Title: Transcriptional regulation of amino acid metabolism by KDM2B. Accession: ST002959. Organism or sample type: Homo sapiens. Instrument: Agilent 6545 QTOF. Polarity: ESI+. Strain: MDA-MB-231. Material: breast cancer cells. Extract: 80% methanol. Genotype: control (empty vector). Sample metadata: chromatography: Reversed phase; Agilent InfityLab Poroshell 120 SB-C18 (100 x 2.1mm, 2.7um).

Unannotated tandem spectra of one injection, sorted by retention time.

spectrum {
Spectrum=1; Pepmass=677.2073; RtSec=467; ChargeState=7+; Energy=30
[327.2042,14]
[391.1938,18]
[519.2872,30]
[525.6060,16]
[530.1953,25]
[569.2588,54]
[570.2643,16]
[624.8045,15]
[648.3340,23]
[688.8625,25]
[689.3544,16]
[739.3854,14]
[739.8858,14]
[757.3048,16]
[773.3161,29]
[776.3842,31]
[778.8921,15]
[779.3900,15]
[779.9012,13]
[787.8981,100]
[788.4012,80]
[788.9037,41]
[886.3706,57]
[887.3643,28]
[895.4789,14]
[905.4216,54]
[906.4270,20]
[917.5079,13]
[952.0018,14]
[952.5055,15]
[1018.5099,23]
[1119.5813,33]
[1120.5747,20]
[1248.6118,32]
[1249.6138,18]
[1574.8239,19]
}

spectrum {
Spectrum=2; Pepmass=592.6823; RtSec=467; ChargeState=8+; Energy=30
[327.2038,13]
[391.1924,17]
[519.2869,34]
[525.6049,18]
[525.9391,14]
[530.1948,20]
[569.2582,86]
[570.2642,22]
[624.8045,25]
[625.3074,12]
[648.3340,27]
[688.8628,32]
[689.3566,17]
[739.3785,21]
[739.8886,15]
[773.3136,30]
[776.3832,40]
[777.3923,16]
[778.8939,17]
[779.4079,19]
[779.8998,15]
[787.8973,100]
[788.4002,84]
[788.9028,38]
[789.4070,15]
[844.4508,13]
[905.4210,53]
[906.4244,20]
[952.5041,11]
[1018.5120,24]
[1019.5255,11]
[1119.5811,36]
[1120.5759,20]
[1248.6122,31]
[1249.6162,20]
[1574.8262,12]
}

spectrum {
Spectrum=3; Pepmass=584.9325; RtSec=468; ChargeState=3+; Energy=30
[121.0838,34]
[166.0857,86]
[170.0630,22]
[175.0875,14]
[183.1121,16]
[188.0734,66]
[200.0690,29]
[201.1226,27]
[221.0924,29]
[229.1182,15]
[233.0968,100]
[234.0990,14]
[241.0831,16]
[244.0933,24]
[246.0767,51]
[258.1064,18]
[261.0889,59]
[263.1013,41]
[280.1291,28]
[356.1081,15]
[376.1185,48]
[484.7285,15]
[557.7552,20]
[593.3006,28]
[614.2772,22]
[673.8020,20]
[742.3791,27]
[857.3986,18]
[874.3619,16]
[891.4044,17]
[968.4598,23]
[985.4890,17]
[986.4580,26]
[1002.4594,24]
[1114.5217,35]
[1213.5903,16]
}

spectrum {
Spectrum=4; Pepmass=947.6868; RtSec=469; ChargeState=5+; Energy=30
[519.2866,22]
[530.1949,18]
[776.3839,25]
[787.8980,39]
[788.4001,31]
[886.3705,19]
[905.4442,41]
[906.4282,17]
[944.2799,17]
[944.5001,26]
[944.6929,22]
[944.8857,23]
[952.0019,20]
[952.5032,23]
[1016.5381,15]
[1018.5092,18]
[1091.0759,15]
[1091.3153,23]
[1091.5547,21]
[1091.8284,16]
[1095.3269,38]
[1095.5676,70]
[1095.8083,100]
[1096.0836,73]
[1096.3246,56]
[1096.5657,28]
[1119.5811,25]
[1120.5767,15]
[1222.6603,16]
[1222.9847,17]
[1246.3134,24]
[1246.6472,25]
[1248.6124,27]
[1310.6714,16]
[1574.8285,41]
[1575.8350,30]
}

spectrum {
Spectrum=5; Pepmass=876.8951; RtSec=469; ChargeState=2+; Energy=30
[166.0851,19]
[188.0736,42]
[201.1226,25]
[214.1186,37]
[221.0924,21]
[233.0969,100]
[246.0766,26]
[261.0897,64]
[263.1014,58]
[280.1289,48]
[373.1328,19]
[376.1165,78]
[550.2484,19]
[559.2574,24]
[623.2844,23]
[674.3165,21]
[687.8013,32]
[688.3151,24]
[714.8345,21]
[723.3349,61]
[723.8311,27]
[737.3401,23]
[760.3259,28]
[794.8474,23]
[891.4045,32]
[985.4597,21]
[1002.4539,39]
[1100.4702,22]
[1114.5215,29]
[1117.4895,77]
[1118.5203,34]
[1213.5903,21]
[1245.5652,21]
[1374.5905,40]
[1375.5938,25]
[1445.6638,26]
}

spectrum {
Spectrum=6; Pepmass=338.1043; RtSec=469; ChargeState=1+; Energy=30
[91.0552,2]
[100.0400,4]
[128.0531,5]
[129.0571,3]
[130.0482,15]
[131.0526,2]
[159.0910,5]
[160.0429,4]
[161.0463,2]
[162.0372,14]
[174.0571,2]
[175.0611,1]
[176.0694,15]
[177.0730,4]
[178.0762,2]
[257.1298,2]
[289.0992,2]
[290.1042,2]
[291.0992,23]
[292.1008,7]
[338.1076,100]
}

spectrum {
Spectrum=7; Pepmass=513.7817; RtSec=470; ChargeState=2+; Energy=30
[72.0818,36]
[86.0971,100]
[98.8558,9]
[115.9537,8]
[143.1174,9]
[157.1338,32]
[175.1183,11]
[178.7793,8]
[185.1281,58]
[233.1035,10]
[406.3502,8]
[442.2796,35]
[616.9429,8]
[628.3362,47]
[629.3350,20]
[743.3632,57]
[744.3592,13]
[842.4297,26]
[843.4511,11]
[913.4635,17]
}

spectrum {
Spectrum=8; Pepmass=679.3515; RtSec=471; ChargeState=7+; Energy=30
[327.2046,21]
[456.2491,14]
[519.2882,15]
[525.9396,17]
[530.1979,17]
[533.3031,23]
[569.2562,54]
[570.2548,14]
[631.8126,15]
[658.2827,14]
[662.3542,15]
[695.8611,25]
[696.3663,17]
[730.3637,14]
[746.3854,20]
[773.3181,29]
[787.8995,35]
[788.3932,37]
[790.4237,28]
[794.9094,100]
[795.4186,71]
[795.9109,27]
[845.4522,13]
[862.4928,15]
[886.3457,49]
[887.3792,21]
[905.4254,15]
[917.5089,22]
[919.4592,48]
[939.0198,14]
[1032.5300,23]
[1119.5502,15]
[1133.5721,23]
[1134.5864,17]
[1262.6238,19]
[1589.8704,14]
}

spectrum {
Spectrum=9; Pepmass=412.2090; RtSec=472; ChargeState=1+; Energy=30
[57.0710,3]
[86.0972,3]
[184.0724,100]
[185.0760,3]
}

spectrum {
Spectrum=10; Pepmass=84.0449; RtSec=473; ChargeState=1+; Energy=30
[55.0552,4]
[56.0503,21]
[68.0249,1]
[71.1016,1]
[71.9525,1]
[84.0447,100]
}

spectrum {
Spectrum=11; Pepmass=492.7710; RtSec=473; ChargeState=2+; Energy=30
[70.0657,26]
[72.0817,80]
[84.0813,22]
[86.0970,25]
[88.0394,17]
[90.0556,31]
[124.0391,10]
[129.1025,26]
[132.1019,9]
[151.7908,9]
[155.0822,13]
[156.0650,35]
[159.0758,11]
[170.0441,22]
[179.0494,10]
[184.0603,44]
[187.0717,27]
[205.0809,100]
[245.0583,12]
[254.1488,11]
[334.1044,9]
[369.1792,31]
[370.1769,9]
[396.2188,15]
[410.2391,14]
[431.3107,9]
[458.2245,16]
[481.3154,12]
[509.3110,20]
[527.3153,10]
[550.2975,18]
[563.3441,11]
[568.3098,13]
[663.3743,26]
[681.3970,12]
[682.3765,10]
}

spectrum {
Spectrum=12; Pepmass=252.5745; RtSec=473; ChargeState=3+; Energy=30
[57.0709,12]
[58.0659,100]
[69.7867,13]
[71.0863,8]
[85.8483,3]
[98.9842,24]
[108.4976,3]
[115.9147,3]
[116.3455,3]
[140.1439,58]
[141.1471,7]
[186.0638,4]
[197.1175,11]
[308.7933,14]
[309.2932,7]
[334.7192,4]
[365.3144,16]
[477.4442,18]
[478.4440,6]
[503.4533,6]
[641.3948,4]
}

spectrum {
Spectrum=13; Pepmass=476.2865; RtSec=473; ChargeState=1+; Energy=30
[71.0499,4]
[73.0657,2]
[87.0451,2]
[89.0605,7]
[114.0598,10]
[115.0564,100]
[116.0592,2]
[117.0918,3]
[132.0702,2]
[133.0672,9]
[158.0868,9]
[159.0831,62]
[202.1137,3]
[203.1087,25]
[213.0851,3]
}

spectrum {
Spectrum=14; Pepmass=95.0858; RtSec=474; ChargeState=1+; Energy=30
[53.0394,12]
[55.0552,14]
[67.0553,78]
[72.8830,10]
[95.0864,100]
}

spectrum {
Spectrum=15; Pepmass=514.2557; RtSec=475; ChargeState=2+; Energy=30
[72.0818,26]
[74.0608,21]
[86.0971,100]
[88.0394,11]
[91.6664,8]
[102.0553,13]
[110.0720,18]
[120.0665,82]
[130.0495,16]
[171.0772,12]
[195.1118,17]
[213.1235,31]
[217.0822,87]
[218.0835,7]
[225.0965,17]
[229.1182,21]
[231.0447,11]
[235.0910,41]
[310.1772,13]
[326.6721,10]
[363.1387,12]
[381.1486,17]
[407.2296,13]
[437.2503,10]
[450.1733,14]
[468.1802,30]
[504.2792,17]
[553.2725,10]
[563.2578,48]
[564.2582,12]
[581.2609,29]
[582.2724,12]
[652.3484,9]
[680.3388,49]
[681.3464,11]
[1008.2645,9]
}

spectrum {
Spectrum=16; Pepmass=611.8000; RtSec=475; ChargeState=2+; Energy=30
[86.0970,16]
[96.3008,6]
[97.7264,6]
[101.3084,5]
[102.0552,10]
[109.9581,5]
[117.2976,7]
[127.0148,6]
[129.1025,7]
[130.0495,10]
[136.0759,100]
[137.0797,8]
[142.8110,6]
[143.0817,15]
[148.0599,25]
[177.9726,5]
[185.0927,6]
[264.1939,7]
[311.1237,36]
[311.2838,6]
[312.1293,8]
[313.1517,14]
[353.1691,6]
[363.9210,7]
[522.2302,7]
[540.2386,9]
[549.3681,6]
[643.3404,9]
[653.3293,6]
[671.3372,9]
}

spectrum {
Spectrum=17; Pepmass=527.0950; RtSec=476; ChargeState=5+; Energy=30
[344.1912,10]
[399.2353,22]
[500.2861,12]
[523.8979,13]
[529.2845,12]
[572.9898,10]
[573.6669,12]
[597.3370,10]
[598.0854,10]
[602.6898,10]
[604.3350,13]
[615.3471,9]
[616.3618,11]
[621.3595,32]
[621.6935,26]
[622.0170,15]
[622.3556,11]
[626.6035,11]
[629.3159,27]
[657.3210,100]
[658.3287,31]
[659.0524,10]
[672.8904,16]
[695.8932,34]
[696.4012,16]
[731.4133,10]
[731.9201,10]
[759.9510,15]
[760.4281,12]
[786.9576,11]
[795.4636,39]
[795.9499,27]
[796.4651,16]
[808.9755,11]
[827.4200,11]
[914.4590,11]
}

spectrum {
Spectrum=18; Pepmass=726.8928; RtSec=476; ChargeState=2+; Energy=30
[119.3359,8]
[185.1643,84]
[205.0839,16]
[209.3672,8]
[213.0878,69]
[216.0994,21]
[223.7857,8]
[235.6696,13]
[243.7826,7]
[302.1352,100]
[303.1339,11]
[330.1434,9]
[476.2578,11]
[576.9257,8]
[618.0052,8]
[723.3755,18]
[812.4195,72]
[813.4240,19]
[893.5033,10]
[911.5027,29]
[912.4953,14]
[936.4600,9]
[939.4843,16]
[1025.5487,26]
[1026.5150,14]
[1052.5796,18]
[1123.6637,88]
[1124.6614,51]
[1125.6508,15]
[1126.5826,25]
[1127.5875,17]
[1151.6313,30]
[1152.6328,13]
[1153.6355,9]
[1240.6187,34]
[1241.6140,24]
}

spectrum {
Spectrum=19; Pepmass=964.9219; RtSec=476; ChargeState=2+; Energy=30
[136.0745,24]
[175.0897,64]
[203.1011,100]
[226.1185,17]
[244.1295,20]
[256.0927,19]
[258.1103,21]
[274.1047,19]
[282.1095,17]
[290.1370,19]
[292.1678,18]
[327.1317,24]
[331.1584,30]
[347.1045,15]
[349.1869,26]
[359.0969,15]
[375.1301,20]
[464.2182,39]
[533.2557,83]
[534.2624,24]
[551.2510,81]
[552.2493,23]
[563.2805,32]
[567.0525,15]
[602.2690,17]
[650.3145,49]
[673.2217,16]
[696.3142,16]
[753.3385,94]
[754.3394,23]
[763.4003,17]
[852.4071,67]
[853.4123,17]
[1107.5677,29]
[1270.7482,14]
[1453.6735,19]
}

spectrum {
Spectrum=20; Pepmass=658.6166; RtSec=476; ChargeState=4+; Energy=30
[528.2784,27]
[548.2948,12]
[557.3056,14]
[621.3554,15]
[622.3555,14]
[626.6034,18]
[626.8411,47]
[627.0898,36]
[627.3478,14]
[629.3347,13]
[654.1217,14]
[654.3740,27]
[654.6104,39]
[654.8629,26]
[658.6172,100]
[695.8961,39]
[696.4000,32]
[696.8895,14]
[731.4100,39]
[731.9163,27]
[759.9271,37]
[760.4434,37]
[760.9486,26]
[770.4098,13]
[786.9575,20]
[795.4589,99]
[795.9508,72]
[796.4551,28]
[827.4201,34]
[867.4874,19]
[886.4773,17]
[903.5163,17]
[914.4635,30]
[931.5295,50]
[932.0347,33]
[932.5310,17]
}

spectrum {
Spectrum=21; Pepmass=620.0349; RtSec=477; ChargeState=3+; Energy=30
[132.1023,18]
[171.1136,38]
[199.1066,37]
[226.1180,20]
[233.1505,27]
[330.2054,36]
[621.8809,16]
[656.9216,36]
[657.4147,22]
[670.9061,17]
[700.4291,13]
[700.9312,14]
[705.4260,28]
[705.9263,20]
[706.4236,17]
[714.4286,18]
[728.9388,20]
[729.4476,14]
[741.9495,14]
[742.4509,22]
[742.9503,53]
[743.4523,34]
[743.9539,16]
[750.9484,100]
[751.4552,95]
[751.9610,29]
[755.9485,68]
[756.4418,48]
[756.9547,23]
[764.9590,39]
[765.4630,31]
[765.9620,16]
[850.0133,24]
[850.5110,18]
[854.9976,22]
[855.4940,23]
}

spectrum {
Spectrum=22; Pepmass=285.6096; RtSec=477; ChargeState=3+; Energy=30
[83.0862,3]
[95.0863,3]
[101.0613,2]
[123.0817,3]
[125.0595,4]
[139.0755,2]
[140.1439,100]
[141.1468,11]
[165.0905,22]
[205.1229,5]
[223.1331,5]
[251.1283,14]
[257.8745,2]
[269.1372,13]
[302.2800,8]
[325.2821,3]
[351.3007,4]
[358.3430,4]
[371.8442,2]
[464.4173,26]
[465.4266,8]
[490.4366,4]
[576.5488,9]
[577.5440,4]
[603.5493,16]
[604.5607,7]
}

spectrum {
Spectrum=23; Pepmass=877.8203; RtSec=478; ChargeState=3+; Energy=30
[542.3166,3]
[685.8723,4]
[729.7090,5]
[730.0457,3]
[735.4069,7]
[762.7404,3]
[796.1027,3]
[805.7770,4]
[823.7751,4]
[829.4553,6]
[829.7726,6]
[830.1127,5]
[835.1277,35]
[835.3090,3]
[835.4474,39]
[835.6296,4]
[835.7868,33]
[836.1279,13]
[836.4550,5]
[858.8051,3]
[866.4706,8]
[866.8093,3]
[867.1483,5]
[871.8171,7]
[872.1576,38]
[872.4740,44]
[872.8192,35]
[873.1555,14]
[877.8292,100]
[879.5094,3]
[942.5229,3]
[1052.6117,3]
[1095.0885,4]
[1117.5988,5]
[1118.0950,3]
[1580.1748,3]
}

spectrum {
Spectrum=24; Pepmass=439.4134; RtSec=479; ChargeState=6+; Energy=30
[204.5473,38]
[216.2048,44]
[216.4855,35]
[218.1506,39]
[242.1982,73]
[270.1916,84]
[399.2353,99]
[466.2644,71]
[466.5223,48]
[500.2861,55]
[528.2812,77]
[529.2845,39]
[621.3555,65]
[622.0318,49]
[622.8566,45]
[657.3228,100]
[687.3911,45]
[695.8961,77]
[696.4013,69]
[708.9078,58]
[752.4369,45]
[905.0639,49]
[1200.3865,44]
}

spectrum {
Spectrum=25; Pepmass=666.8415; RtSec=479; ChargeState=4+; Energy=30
[187.0718,26]
[189.0872,23]
[215.1024,21]
[217.0812,21]
[227.0661,86]
[245.0768,30]
[247.1280,17]
[258.1104,27]
[286.1016,16]
[288.1183,35]
[298.1016,12]
[316.1154,100]
[317.1151,10]
[387.1524,40]
[551.3394,12]
[756.9594,13]
[773.9290,19]
[830.9753,13]
[860.4784,12]
[895.5075,12]
[908.5009,20]
[909.5219,11]
[938.5269,16]
[939.0145,22]
[967.5149,18]
[982.0280,22]
[982.5249,21]
[983.0286,10]
[1016.5435,19]
[1017.0307,14]
[1017.5588,12]
[1032.5592,21]
[1033.0702,19]
[1090.0863,29]
[1090.5632,31]
[1091.0697,21]
}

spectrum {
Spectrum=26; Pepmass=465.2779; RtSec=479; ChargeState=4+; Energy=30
[132.1025,100]
[149.0232,25]
[153.1011,25]
[171.1133,35]
[226.1185,39]
[312.1920,22]
[395.2406,23]
[432.6048,45]
[438.2753,29]
[564.3344,24]
[565.8633,49]
[566.3743,25]
[585.3494,21]
[621.3837,87]
[621.8826,67]
[642.3818,22]
[656.9234,48]
[657.4156,63]
[670.9248,29]
[705.4121,29]
[705.9277,46]
[706.4261,45]
[706.9250,31]
[715.4331,24]
[715.9233,24]
[742.9357,36]
[743.4354,29]
[743.9547,25]
[750.9514,94]
[751.4591,55]
[751.9673,26]
[755.9532,57]
[756.4499,65]
[756.9597,27]
[764.9631,29]
[765.4650,28]
}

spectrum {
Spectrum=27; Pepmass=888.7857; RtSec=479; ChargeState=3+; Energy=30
[187.0717,5]
[217.0821,6]
[227.0662,36]
[245.0765,16]
[258.1058,6]
[286.1016,5]
[288.1175,22]
[316.1153,100]
[317.1143,14]
[387.1525,53]
[388.1512,9]
[502.1765,5]
[731.4244,6]
[860.4696,5]
[909.4928,6]
[959.0405,6]
[966.9984,6]
[967.5188,8]
[1016.5386,10]
[1017.0319,13]
[1017.5507,7]
[1032.5607,6]
[1033.0693,6]
[1066.5728,5]
[1081.5591,5]
[1090.0836,12]
[1090.5616,16]
[1091.0732,11]
[1101.6460,5]
[1139.5958,10]
[1140.1191,8]
[1140.6176,7]
[1175.6473,5]
[1216.6821,5]
[1546.8702,7]
[1547.8483,6]
}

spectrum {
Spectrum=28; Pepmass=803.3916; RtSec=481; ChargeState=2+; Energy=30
[129.1031,100]
[130.1044,6]
[153.1029,2]
[171.1133,4]
[197.1647,5]
[224.1768,2]
[240.1345,5]
[242.1523,10]
[311.1692,6]
[327.2383,4]
[329.1783,4]
[337.2255,16]
[355.2355,14]
[424.2534,2]
[442.2707,4]
[520.2549,3]
[750.3467,7]
[888.4083,4]
[980.4324,4]
[1077.4972,33]
[1078.4995,15]
[1079.4814,4]
[1131.2234,2]
[1164.5139,19]
[1165.5071,9]
[1233.5208,3]
[1251.5487,60]
[1252.5548,32]
[1253.5670,7]
[1364.6407,19]
[1365.6299,12]
[1366.6375,5]
}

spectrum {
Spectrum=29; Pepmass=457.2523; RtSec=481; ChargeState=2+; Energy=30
[70.0662,56]
[70.7719,9]
[71.0692,3]
[72.0817,14]
[74.0608,3]
[84.0447,10]
[86.0969,100]
[101.0709,4]
[102.0552,6]
[130.0507,14]
[131.1181,4]
[148.0596,26]
[171.1127,19]
[185.1641,53]
[186.1673,5]
[199.1090,7]
[212.1032,3]
[213.1588,32]
[226.0830,5]
[228.1346,3]
[231.0980,6]
[242.1507,19]
[243.1089,12]
[249.1102,11]
[311.1744,3]
[328.1498,6]
[339.1657,5]
[341.2188,3]
[346.1625,11]
[356.1920,13]
[454.3053,5]
[455.2619,3]
[523.3298,3]
[547.3221,3]
[568.3483,5]
[896.9584,3]
}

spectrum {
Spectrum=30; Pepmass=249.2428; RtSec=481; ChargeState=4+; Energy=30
[71.0613,6]
[94.6804,3]
[96.6225,3]
[100.7249,3]
[117.5172,3]
[140.1440,100]
[141.1471,10]
[145.9670,4]
[161.0963,16]
[171.0369,4]
[176.1204,3]
[204.1373,11]
[208.5107,4]
[213.1117,4]
[302.2798,13]
[302.7838,6]
[358.3429,18]
[358.8454,5]
[420.6874,3]
[457.8526,3]
[464.4206,25]
[465.4254,8]
[490.4263,5]
[503.9572,4]
[511.5752,4]
[576.5474,16]
[577.5440,7]
[602.5496,5]
[603.3360,4]
[603.5609,7]
[604.5607,4]
[768.0225,4]
[930.4821,4]
[985.1079,4]
}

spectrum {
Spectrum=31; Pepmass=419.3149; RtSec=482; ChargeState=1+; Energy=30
[57.0710,45]
[71.0863,100]
[85.1018,51]
[149.0232,79]
[150.0273,3]
[167.0331,3]
}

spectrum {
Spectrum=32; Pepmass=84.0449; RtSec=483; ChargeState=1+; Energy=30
[55.0552,5]
[56.0503,22]
[56.9656,1]
[71.1039,1]
[71.9531,1]
[84.0447,100]
}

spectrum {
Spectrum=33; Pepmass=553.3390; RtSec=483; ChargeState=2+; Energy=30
[80.2640,8]
[84.0813,30]
[86.0970,80]
[90.5856,7]
[104.6632,7]
[110.0720,30]
[112.7088,8]
[120.0812,21]
[129.1024,89]
[130.9047,9]
[156.0761,100]
[201.1227,14]
[245.6854,8]
[252.7405,8]
[255.1470,11]
[263.1382,7]
[310.2135,9]
[465.2825,13]
[536.3181,11]
}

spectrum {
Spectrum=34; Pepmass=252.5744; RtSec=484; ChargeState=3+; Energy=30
[57.0709,19]
[58.0660,100]
[63.2181,5]
[71.0863,9]
[72.5765,6]
[83.0862,5]
[85.1018,7]
[98.9844,30]
[109.1025,5]
[120.7606,4]
[140.1441,61]
[184.9042,4]
[195.1015,5]
[197.1175,15]
[207.1015,6]
[259.7861,6]
[308.7932,23]
[309.2932,7]
[365.3144,19]
[366.3165,5]
[477.4431,18]
[478.4440,7]
[503.4533,6]
}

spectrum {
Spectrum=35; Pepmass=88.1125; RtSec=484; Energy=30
[56.0502,3]
[60.0818,2]
[68.0504,3]
[69.0706,5]
[70.0657,100]
[71.0692,3]
[72.0452,3]
[72.9987,10]
}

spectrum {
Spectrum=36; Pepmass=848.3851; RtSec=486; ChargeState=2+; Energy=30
[136.0752,31]
[173.0565,15]
[182.0800,14]
[186.0883,24]
[214.1196,26]
[216.0662,14]
[217.1370,20]
[229.0919,12]
[237.0864,18]
[250.1201,10]
[262.0723,32]
[279.0957,39]
[288.0800,15]
[296.1248,30]
[601.3169,13]
[716.3380,100]
[717.3394,34]
[829.4329,39]
[830.4297,19]
[944.4439,83]
[945.4679,35]
[946.4528,16]
[1001.4667,12]
[1116.5022,53]
[1117.4833,29]
[1118.5208,10]
[1173.5150,23]
[1174.5410,12]
[1273.5817,28]
[1274.5710,15]
[1301.5840,57]
[1302.5676,35]
[1303.5944,14]
[1372.6506,33]
[1373.6727,22]
[1374.6748,10]
}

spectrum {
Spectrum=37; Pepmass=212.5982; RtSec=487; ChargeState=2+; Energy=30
[70.0657,31]
[70.2630,4]
[83.0862,3]
[88.0764,17]
[95.0863,3]
[101.0719,19]
[102.0738,2]
[103.0551,19]
[107.0491,15]
[109.0647,3]
[111.0810,3]
[113.0603,4]
[120.0813,8]
[121.1024,3]
[125.0967,3]
[131.0498,31]
[132.0529,4]
[135.0804,4]
[149.0589,6]
[150.5884,100]
[151.0909,18]
[153.0904,4]
[159.5947,5]
[173.5921,10]
[174.0942,2]
[177.0909,3]
[185.1070,3]
[195.1015,4]
[198.1240,37]
[199.1276,4]
[203.1176,5]
}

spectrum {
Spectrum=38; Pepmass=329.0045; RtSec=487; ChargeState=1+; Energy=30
[69.8880,6]
[75.0271,2]
[93.0376,3]
[98.9846,100]
[123.0804,2]
[174.9933,10]
[176.9882,5]
}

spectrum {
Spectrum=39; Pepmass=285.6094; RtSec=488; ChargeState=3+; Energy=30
[83.0869,3]
[109.1014,2]
[123.0804,3]
[140.1439,100]
[141.1470,11]
[165.0908,8]
[193.0857,2]
[225.9670,2]
[233.1170,2]
[251.1286,6]
[267.1220,3]
[267.9812,5]
[269.1374,5]
[292.0779,2]
[302.2781,9]
[302.7838,2]
[351.2944,2]
[358.3430,6]
[372.3548,2]
[377.6442,2]
[464.4187,35]
[465.4254,6]
[490.4366,4]
[540.9061,3]
[576.5470,13]
[577.5440,3]
[602.5496,2]
[603.5472,15]
[604.5607,6]
[702.3481,2]
}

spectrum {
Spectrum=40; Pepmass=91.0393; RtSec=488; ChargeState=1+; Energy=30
[58.0345,7]
[59.0308,44]
[70.0657,7]
[72.0817,100]
[73.0462,24]
[77.0416,18]
}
